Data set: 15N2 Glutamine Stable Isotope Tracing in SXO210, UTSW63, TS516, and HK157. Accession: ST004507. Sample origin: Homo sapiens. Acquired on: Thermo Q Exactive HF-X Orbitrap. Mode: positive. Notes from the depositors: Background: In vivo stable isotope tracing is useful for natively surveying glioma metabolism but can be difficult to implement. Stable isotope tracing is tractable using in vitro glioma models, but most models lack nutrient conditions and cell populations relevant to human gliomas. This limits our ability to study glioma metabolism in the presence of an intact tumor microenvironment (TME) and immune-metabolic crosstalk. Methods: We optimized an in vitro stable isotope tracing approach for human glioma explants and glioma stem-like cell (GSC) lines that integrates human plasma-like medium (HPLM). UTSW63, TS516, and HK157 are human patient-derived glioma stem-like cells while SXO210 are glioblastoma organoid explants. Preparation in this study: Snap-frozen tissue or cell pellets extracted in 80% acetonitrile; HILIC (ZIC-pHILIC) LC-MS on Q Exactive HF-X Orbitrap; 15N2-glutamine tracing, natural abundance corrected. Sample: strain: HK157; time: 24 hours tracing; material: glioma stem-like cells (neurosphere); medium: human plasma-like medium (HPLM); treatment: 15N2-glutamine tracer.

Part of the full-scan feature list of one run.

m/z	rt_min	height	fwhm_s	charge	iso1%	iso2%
224.839	1.08	1.8e5	8	-	-	-
399.244	1.10	3.2e5	8	-	-	-
513.318	1.10	3.1e5	5	-	-	-
575.501	1.10	2.8e5	3	-	-	-
465.284	1.10	2.7e5	6	-	-	-
742.536	1.10	2.7e5	13	-	-	-
630.416	1.10	2.4e5	3	3	79	-
849.056	1.10	2.3e5	5	-	-	-
760.960	1.10	2.3e5	7	-	-	-
827.044	1.10	2.2e5	5	-	-	-
628.882	1.10	2.1e5	8	-	-	-
840.538	1.10	2.1e5	5	-	-	-
498.308	1.10	2.0e5	6	-	-	-
217.106	1.10	2.0e5	7	-	-	-
660.101	1.10	2.0e5	6	-	-	-
118.065	1.10	2.0e5	9	-	-	-
783.606	1.10	1.9e5	11	-	-	-
571.685	1.10	1.9e5	10	-	-	-
832.584	1.10	1.8e5	5	-	-	-
586.389	1.10	1.5e5	3	-	-	-
730.591	1.10	1.5e5	8	-	-	-
788.541	1.10	1.3e5	30	-	-	-
836.540	1.10	1.1e5	17	-	-	-
703.508	1.10	9.5e4	7	-	-	-
615.741	1.12	2.9e5	5	3	61	-
421.258	1.12	2.7e5	10	-	-	-
557.345	1.12	2.6e5	8	-	-	-
650.394	1.12	2.5e5	10	-	-	-
379.248	1.12	2.3e5	6	-	-	-
542.335	1.12	2.2e5	11	-	-	-
645.425	1.12	2.0e5	5	-	-	-
354.336	1.12	1.8e5	5	-	-	-
584.354	1.12	1.7e5	13	-	-	-
443.271	1.12	1.7e5	18	-	-	-
692.405	1.12	1.6e5	14	-	-	-
848.556	1.12	1.3e5	15	-	-	-
105.069	1.12	1.1e5	19	-	-	-
679.509	1.12	1.1e5	10	-	-	-
398.398	1.13	3.3e5	13	-	-	-
224.842	1.13	2.9e5	7	-	-	-
401.261	1.13	1.7e5	8	-	-	-
736.430	1.13	1.6e5	14	-	-	-
696.435	1.13	1.5e5	15	-	-	-
300.859	1.13	9.5e4	15	-	-	-
356.351	1.15	3.3e5	15	-	-	-
738.445	1.15	3.1e5	9	2	52	-
214.179	1.15	2.9e5	13	-	-	-
652.409	1.15	2.8e5	16	-	-	-
114.066	1.15	2.7e5	7	-	-	-
527.660	1.15	2.7e5	11	3	71	-
676.544	1.15	2.6e5	16	-	-	-
543.003	1.15	2.0e5	7	-	-	-
113.107	1.15	2.0e5	7	-	-	-
512.983	1.15	1.8e5	9	-	-	-
681.442	1.15	1.7e5	8	-	-	-
695.421	1.15	1.5e5	9	-	-	-
97.064	1.15	1.5e5	15	-	-	-
377.232	1.15	1.3e5	10	-	-	-
200.164	1.15	1.2e5	8	-	-	-
213.159	1.15	1.1e5	15	-	-	-
285.094	1.15	1.1e5	6	-	-	-
630.386	1.15	1.1e5	11	-	-	-
331.339	1.15	1.0e5	14	-	-	-
97.076	1.15	9.4e4	23	-	-	-
119.085	1.15	8.7e4	15	-	-	-
608.383	1.17	3.1e5	16	-	-	-
760.460	1.17	2.3e5	8	-	-	-
314.304	1.17	2.2e5	30	-	-	-
428.372	1.17	2.1e5	25	-	-	-
782.471	1.17	1.7e5	11	-	-	-
328.320	1.17	1.4e5	15	-	-	-
371.046	1.17	1.3e5	11	-	-	-
615.711	1.17	1.0e5	10	-	-	-
536.659	1.17	9.1e4	5	-	-	-
332.279	1.19	2.4e5	17	-	-	-
261.132	1.19	7.9e4	8	-	-	-
423.274	1.21	1.4e5	14	-	-	-
131.162	1.21	1.3e5	23	-	-	-
374.362	1.21	6.3e4	10	-	-	-
123.080	1.25	1.1e5	17	-	-	-
609.385	1.25	1.1e5	14	-	-	-
251.184	1.25	1.0e5	9	-	-	-
111.080	1.25	9.2e4	20	-	-	-
315.307	1.25	7.0e4	7	-	-	-
172.152	1.25	6.7e4	22	-	-	-
115.075	1.25	5.5e4	7	-	-	-
444.235	1.27	1.3e5	38	-	-	-
648.377	1.27	1.3e5	13	-	-	-
216.195	1.27	1.1e5	14	-	-	-
887.561	1.27	9.3e4	23	-	-	-
316.265	1.27	8.0e4	25	-	-	-
272.257	1.29	3.1e5	28	-	-	-
560.326	1.29	1.2e5	16	-	-	-
576.505	1.29	8.5e4	9	-	-	-
155.106	1.29	8.2e4	13	-	-	-
248.058	1.29	8.1e4	8	-	-	-
132.101	1.29	6.7e4	10	-	-	-
483.238	1.29	6.5e4	28	-	-	-
503.317	1.29	4.9e4	8	-	-	-
564.357	1.31	3.0e5	25	-	-	-
258.278	1.31	2.4e5	28	-	-	-
246.151	1.31	1.2e5	11	-	-	-
286.273	1.31	8.4e4	38	-	-	-
302.305	1.31	8.2e4	7	-	-	-
653.413	1.31	7.6e4	11	-	-	-
616.046	1.31	5.5e4	12	-	-	-
351.248	1.33	7.4e4	10	-	-	-
482.234	1.34	2.1e5	43	-	-	-
398.325	1.34	2.0e5	31	-	-	-
516.300	1.34	9.4e4	16	-	-	-
290.360	1.34	9.3e4	22	-	-	-
137.058	1.34	6.4e4	16	-	-	-
72.566	1.34	5.1e4	12	-	-	-
371.226	1.36	2.5e5	16	-	-	-
242.247	1.36	2.0e5	22	-	-	-
741.528	1.36	1.6e5	20	-	-	-
156.138	1.36	1.5e5	16	-	-	-
399.357	1.36	8.9e4	31	-	-	-
838.558	1.36	8.5e4	28	-	-	-
606.869	1.36	8.5e4	6	-	-	-
772.523	1.36	7.8e4	29	-	-	-
523.244	1.36	7.7e4	18	-	-	-
797.526	1.36	6.9e4	22	-	-	-
540.329	1.36	5.6e4	8	-	-	-
332.318	1.38	2.4e5	10	-	-	-
90.091	1.38	1.1e5	9	-	-	-
298.346	1.38	9.2e4	31	-	-	-
239.094	1.38	6.8e4	21	-	-	-
124.087	1.40	2.0e5	13	-	-	-
524.369	1.40	2.0e5	26	-	-	-
301.204	1.40	1.2e5	13	-	-	-
824.554	1.40	1.2e5	18	-	-	-
365.156	1.40	7.7e4	8	-	-	-
210.185	1.40	7.3e4	7	-	-	-
360.234	1.40	7.2e4	28	-	-	-
152.107	1.40	7.1e4	9	-	-	-
789.544	1.40	6.6e4	17	-	-	-
415.210	1.40	4.6e4	12	-	-	-
340.393	1.42	2.0e5	30	-	-	-
389.396	1.42	1.5e5	24	-	-	-
199.180	1.42	1.4e5	23	-	-	-
725.554	1.42	1.4e5	25	-	-	-
284.177	1.42	1.1e5	15	-	-	-
497.342	1.42	8.6e4	40	-	-	-
321.130	1.42	8.3e4	9	-	-	-
377.232	1.42	7.6e4	10	-	-	-
130.086	1.42	7.5e4	13	-	-	-
399.328	1.42	7.5e4	8	-	-	-
87.055	1.42	7.2e4	12	-	-	-
332.361	1.42	4.9e4	6	-	-	-
562.341	1.42	4.6e4	8	-	-	-
415.252	1.44	1.1e5	20	-	-	-
116.070	1.44	1.1e5	13	-	-	-
272.185	1.44	7.2e4	14	-	-	-
310.200	1.44	7.1e4	36	-	-	-
186.112	1.46	3.1e5	9	-	-	-
389.256	1.46	1.6e5	6	-	-	-
326.377	1.46	1.0e5	23	-	-	-
305.156	1.46	7.6e4	12	-	-	-
523.357	1.46	6.5e4	29	-	-	-
717.524	1.46	5.9e4	16	-	-	-
822.539	1.46	4.1e4	10	-	-	-
496.338	1.48	3.2e5	33	-	-	-
268.299	1.48	1.2e5	20	-	-	-
785.488	1.48	6.7e4	7	-	-	-
82.052	1.48	6.7e4	12	-	-	-
494.323	1.48	6.6e4	23	-	-	-
243.206	1.48	5.1e4	10	-	-	-
332.319	1.50	3.3e5	21	-	-	-
100.075	1.50	3.2e5	7	-	-	-
332.445	1.50	2.5e5	22	-	-	-
478.320	1.50	1.7e5	29	-	-	-
318.299	1.50	1.2e5	12	-	-	-
360.488	1.50	7.1e4	30	-	-	-
794.602	1.50	6.8e4	6	-	-	-
334.294	1.50	6.7e4	12	-	-	-
187.126	1.50	4.8e4	9	-	-	-
371.326	1.52	2.1e5	36	1	23	-
261.130	1.52	1.8e5	14	-	-	-
83.081	1.52	1.7e5	40	-	-	-
466.328	1.52	1.3e5	31	-	-	-
304.247	1.52	1.3e5	22	-	-	-
292.275	1.52	1.3e5	23	-	-	-
248.058	1.52	7.1e4	52	-	-	-
159.112	1.52	7.0e4	21	-	-	-
716.934	1.52	5.4e4	16	-	-	-
522.353	1.54	2.1e5	30	-	-	-
277.104	1.54	1.7e5	8	-	-	-
83.082	1.54	9.6e4	33	-	-	-
167.106	1.54	9.1e4	13	-	-	-
525.373	1.54	4.9e4	15	-	-	-
128.107	1.54	4.7e4	17	-	-	-
283.282	1.54	4.7e4	7	-	-	-
100.112	1.54	4.4e4	20	-	-	-
270.102	1.54	4.2e4	9	-	-	-
224.843	1.56	1.6e5	10	-	-	-
335.340	1.56	9.3e4	31	-	-	-
302.304	1.56	8.0e4	29	-	-	-
72.081	1.56	5.9e4	25	-	-	-
528.664	1.56	5.5e4	20	-	-	-
117.102	1.57	1.4e5	17	-	-	-
157.083	1.57	1.1e5	7	-	-	-
370.294	1.57	9.9e4	29	-	-	-
464.142	1.57	7.9e4	25	-	-	-
332.311	1.57	7.8e4	20	-	-	-
345.274	1.57	5.7e4	15	-	-	-
768.492	1.57	4.9e4	8	-	-	-
332.220	1.59	2.5e5	38	-	-	-
133.085	1.59	1.1e5	10	-	-	-
272.221	1.59	1.0e5	17	-	-	-
332.298	1.59	9.7e4	31	-	-	-
96.921	1.59	9.3e4	16	-	-	-
96.080	1.59	6.9e4	9	-	-	-
139.914	1.59	5.9e4	13	-	-	-
83.332	1.59	4.4e4	20	-	-	-
330.314	1.61	9.7e4	32	-	-	-
118.065	1.61	8.2e4	9	-	-	-
112.895	1.61	7.8e4	12	-	-	-
92.057	1.61	7.1e4	35	-	-	-
354.284	1.61	4.7e4	17	-	-	-
383.217	1.61	4.3e4	13	-	-	-
332.442	1.63	2.9e5	25	1	25	-
282.278	1.63	2.7e5	37	-	-	-
270.314	1.63	2.4e5	22	-	-	-
212.148	1.63	2.2e5	9	-	-	-
233.078	1.63	1.6e5	8	-	-	-
85.076	1.63	1.3e5	48	-	-	-
254.211	1.63	1.3e5	17	-	-	-
304.399	1.63	1.0e5	10	-	-	-
480.307	1.63	9.3e4	25	-	-	-
94.929	1.63	8.0e4	13	-	-	-
241.271	1.63	6.9e4	28	-	-	-
89.059	1.63	6.4e4	14	-	-	-
332.288	1.63	6.3e4	6	-	-	-
748.525	1.63	5.5e4	10	-	-	-
301.292	1.63	5.3e4	24	-	-	-
140.985	1.63	5.2e4	13	-	-	-
368.063	1.63	4.9e4	43	-	-	-
314.341	1.63	4.6e4	9	-	-	-
341.396	1.63	4.1e4	14	-	-	-
375.058	1.63	4.0e4	8	-	-	-
229.198	1.65	6.1e4	11	-	-	-
128.070	1.65	3.9e4	8	-	-	-
215.127	1.65	3.6e4	18	-	-	-
90.091	1.67	1.6e5	13	-	-	-
486.292	1.67	5.0e4	17	-	-	-
106.065	1.67	4.9e4	20	-	-	-
346.310	1.67	4.5e4	26	-	-	-
187.144	1.67	4.3e4	7	-	-	-
415.210	1.67	4.2e4	17	-	-	-
306.305	1.69	2.7e5	39	-	-	-
728.555	1.69	6.0e4	10	-	-	-
270.021	1.69	5.6e4	14	-	-	-
76.074	1.69	4.6e4	36	-	-	-
268.262	1.71	1.8e5	22	-	-	-
372.309	1.71	1.3e5	24	-	-	-
132.065	1.71	7.3e4	25	-	-	-
304.313	1.71	6.8e4	31	-	-	-
146.081	1.71	6.5e4	22	-	-	-
105.070	1.71	6.0e4	23	-	-	-
420.271	1.71	5.9e4	12	-	-	-
719.539	1.71	5.6e4	16	-	-	-
332.354	1.71	5.5e4	18	-	-	-
785.988	1.71	4.3e4	11	-	-	-
304.397	1.73	1.0e5	23	-	-	-
304.285	1.73	7.0e4	17	-	-	-
313.365	1.73	4.1e4	8	-	-	-
516.300	1.73	3.7e4	6	-	-	-
114.037	1.75	2.4e5	10	-	-	-
74.097	1.75	9.8e4	9	-	-	-
307.110	1.75	5.6e4	13	-	-	-
301.284	1.75	4.4e4	20	-	-	-
304.270	1.75	4.1e4	29	-	-	-
155.945	1.75	4.0e4	6	-	-	-
301.124	1.75	3.9e4	9	-	-	-
653.548	1.75	3.8e4	8	-	-	-
206.066	1.75	3.7e4	10	-	-	-
332.319	1.77	2.6e5	22	-	-	-
176.875	1.77	1.3e5	10	-	-	-
344.298	1.77	1.3e5	21	-	-	-
160.901	1.77	1.2e5	11	-	-	-
482.323	1.77	9.5e4	39	-	-	-
359.289	1.77	8.1e4	10	-	-	-
258.206	1.77	6.5e4	15	-	-	-
663.452	1.77	5.6e4	18	-	-	-
82.052	1.77	5.1e4	29	-	-	-
240.206	1.77	4.1e4	23	-	-	-
170.117	1.77	3.4e4	10	-	-	-
240.231	1.79	3.1e5	33	-	-	-
312.361	1.79	1.4e5	30	-	-	-
210.079	1.79	1.4e5	55	-	-	-
304.308	1.79	1.3e5	37	-	-	-
142.116	1.79	1.1e5	35	-	-	-
332.361	1.79	6.7e4	8	-	-	-
135.101	1.79	4.9e4	20	-	-	-
87.055	1.80	5.4e4	31	-	-	-
143.081	1.80	5.3e4	11	-	-	-
240.195	1.80	5.1e4	13	-	-	-
284.293	1.80	3.7e4	14	-	-	-
332.342	1.82	3.0e5	31	-	-	-
317.188	1.82	6.5e4	7	-	-	-
138.066	1.82	4.8e4	22	-	-	-
193.158	1.82	3.5e4	11	-	-	-
259.153	1.84	9.1e4	9	-	-	-
147.055	1.84	8.1e4	13	-	-	-
105.042	1.84	7.9e4	13	-	-	-
283.281	1.84	5.7e4	28	-	-	-
140.107	1.84	4.1e4	21	-	-	-
168.122	1.86	3.4e5	8	-	-	-
102.055	1.86	2.5e5	8	-	-	-
300.289	1.86	2.0e5	62	-	-	-
304.290	1.86	1.4e5	25	-	-	-
306.263	1.86	1.0e5	31	-	-	-
304.203	1.86	8.9e4	25	-	-	-
208.117	1.86	7.9e4	23	-	-	-
332.294	1.86	7.3e4	15	-	-	-
241.235	1.86	5.6e4	22	-	-	-
748.525	1.86	3.7e4	16	-	-	-
344.278	1.86	3.5e4	10	-	-	-
523.358	1.86	3.4e4	8	-	-	-
729.587	1.86	3.1e4	10	-	-	-
189.052	1.88	9.1e4	7	-	-	-
193.054	1.88	7.7e4	10	-	-	-
96.044	1.88	7.1e4	21	-	-	-
430.088	1.88	6.4e4	14	-	-	-
145.097	1.88	6.2e4	28	-	-	-
93.070	1.88	5.1e4	13	-	-	-
741.528	1.88	5.0e4	9	-	-	-
772.619	1.88	3.6e4	10	-	-	-
299.146	1.88	3.5e4	6	-	-	-
428.247	1.88	3.2e4	7	-	-	-
796.522	1.88	3.0e4	35	-	-	-
139.914	1.90	1.1e5	5	-	-	-
138.127	1.90	8.1e4	13	-	-	-
172.152	1.90	7.6e4	32	-	-	-
464.312	1.90	7.1e4	15	-	-	-
166.107	1.90	6.5e4	33	-	-	-
652.408	1.90	5.2e4	8	-	-	-
208.169	1.92	2.8e5	12	1	20	-
80.049	1.92	2.8e5	66	-	-	-
163.147	1.92	1.5e5	9	-	-	-
86.060	1.92	1.5e5	30	-	-	-
113.107	1.92	1.3e5	13	-	-	-
103.086	1.92	1.1e5	18	-	-	-
227.175	1.92	1.1e5	13	-	-	-
332.347	1.92	9.7e4	23	-	-	-
181.158	1.92	9.5e4	10	-	-	-
347.081	1.92	9.0e4	7	-	-	-
331.108	1.92	8.6e4	8	-	-	-
116.070	1.92	8.4e4	16	-	-	-
188.091	1.92	8.2e4	18	-	-	-
124.112	1.92	7.5e4	8	-	-	-
227.163	1.92	7.2e4	10	-	-	-
108.080	1.92	7.1e4	10	-	-	-
770.507	1.92	7.0e4	17	-	-	-
332.369	1.92	5.8e4	11	-	-	-
76.039	1.92	5.7e4	31	-	-	-
156.138	1.92	5.6e4	15	-	-	-
246.242	1.92	5.6e4	23	-	-	-
363.289	1.92	4.6e4	8	-	-	-
245.174	1.92	4.5e4	8	-	-	-
98.060	1.92	4.2e4	16	-	-	-
601.516	1.92	3.9e4	9	-	-	-
119.089	1.92	3.6e4	7	-	-	-
332.289	1.92	3.2e4	14	-	-	-
118.061	1.94	2.3e5	37	-	-	-
798.538	1.94	1.3e5	19	1	46	-
209.012	1.94	1.1e5	111	-	-	-
214.035	1.94	1.0e5	8	-	-	-
111.055	1.94	9.9e4	58	-	-	-
438.296	1.94	9.4e4	32	-	-	-
173.132	1.94	8.2e4	10	-	-	-
113.115	1.94	7.8e4	32	-	-	-
76.074	1.94	5.8e4	37	-	-	-
341.304	1.94	5.8e4	19	-	-	-
121.101	1.94	5.5e4	10	-	-	-
128.107	1.94	5.4e4	20	-	-	-
97.064	1.94	5.3e4	18	-	-	-
269.158	1.94	4.7e4	10	-	-	-
227.211	1.94	4.0e4	21	-	-	-
166.086	1.94	3.2e4	6	-	-	-
318.279	1.94	3.2e4	24	-	-	-
131.118	1.96	6.3e4	22	-	-	-
126.091	1.96	5.8e4	21	-	-	-
94.065	1.96	4.7e4	16	-	-	-
136.112	1.96	3.3e4	36	-	-	-
115.086	1.96	2.7e4	13	-	-	-
332.343	1.98	2.0e5	17	-	-	-
187.143	1.98	5.8e4	6	-	-	-
284.330	2.00	2.0e5	40	-	-	-
301.211	2.00	7.1e4	5	-	-	-
332.296	2.00	6.4e4	13	-	-	-
232.059	2.00	5.6e4	36	-	-	-
73.039	2.00	5.4e4	9	-	-	-
216.159	2.00	5.2e4	8	-	-	-
312.325	2.00	5.2e4	36	-	-	-
206.066	2.00	4.8e4	12	-	-	-
304.328	2.00	4.2e4	33	-	-	-
239.138	2.00	3.6e4	7	-	-	-
131.081	2.02	3.0e5	25	-	-	-
